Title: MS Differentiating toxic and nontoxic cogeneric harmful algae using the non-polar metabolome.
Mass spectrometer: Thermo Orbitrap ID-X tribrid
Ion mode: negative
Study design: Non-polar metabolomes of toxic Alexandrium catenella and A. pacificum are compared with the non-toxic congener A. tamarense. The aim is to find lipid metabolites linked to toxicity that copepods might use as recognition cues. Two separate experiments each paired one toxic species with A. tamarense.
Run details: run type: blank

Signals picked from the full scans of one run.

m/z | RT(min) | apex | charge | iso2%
847.039 | 4.77 | 4.3e4 | - | -
613.029 | 4.77 | 4.3e4 | - | -
511.041 | 4.77 | 4.2e4 | - | -
463.023 | 4.77 | 4.1e4 | - | -
156.981 | 4.78 | 8.1e4 | - | -
209.004 | 4.78 | 6.9e4 | - | -
319.000 | 4.78 | 5.8e4 | - | -
371.014 | 4.78 | 5.6e4 | - | -
266.987 | 4.78 | 5.2e4 | - | -
1402.410 | 4.78 | 4.8e4 | - | -
345.104 | 4.78 | 4.3e4 | - | -
695.032 | 4.78 | 4.1e4 | - | -
449.006 | 4.78 | 4.1e4 | - | -
326.988 | 4.79 | 6.4e4 | - | -
647.459 | 4.79 | 6.2e4 | - | -
339.008 | 4.79 | 5.8e4 | - | -
367.019 | 4.79 | 5.3e4 | - | -
295.001 | 4.79 | 5.1e4 | - | -
677.042 | 4.79 | 4.9e4 | - | -
298.996 | 4.79 | 4.9e4 | - | -
160.974 | 4.79 | 4.5e4 | - | -
433.048 | 4.79 | 4.3e4 | - | -
431.032 | 4.79 | 4.1e4 | - | -
815.033 | 4.79 | 4.0e4 | - | -
186.999 | 4.80 | 5.4e4 | - | -
729.054 | 4.80 | 5.1e4 | - | -
583.001 | 4.80 | 4.6e4 | - | -
655.039 | 4.80 | 4.2e4 | - | -
547.059 | 4.80 | 4.1e4 | - | -
401.005 | 4.81 | 6.9e4 | - | -
481.030 | 4.81 | 5.5e4 | - | -
741.037 | 4.81 | 4.3e4 | - | -
511.021 | 4.81 | 4.2e4 | - | -
527.016 | 4.81 | 4.1e4 | - | -
347.013 | 4.81 | 4.1e4 | - | -
351.008 | 4.82 | 7.5e4 | - | -
975.955 | 4.82 | 6.5e4 | 1 | -
236.996 | 4.82 | 6.1e4 | - | -
747.045 | 4.82 | 4.4e4 | - | -
279.007 | 4.82 | 4.1e4 | - | -
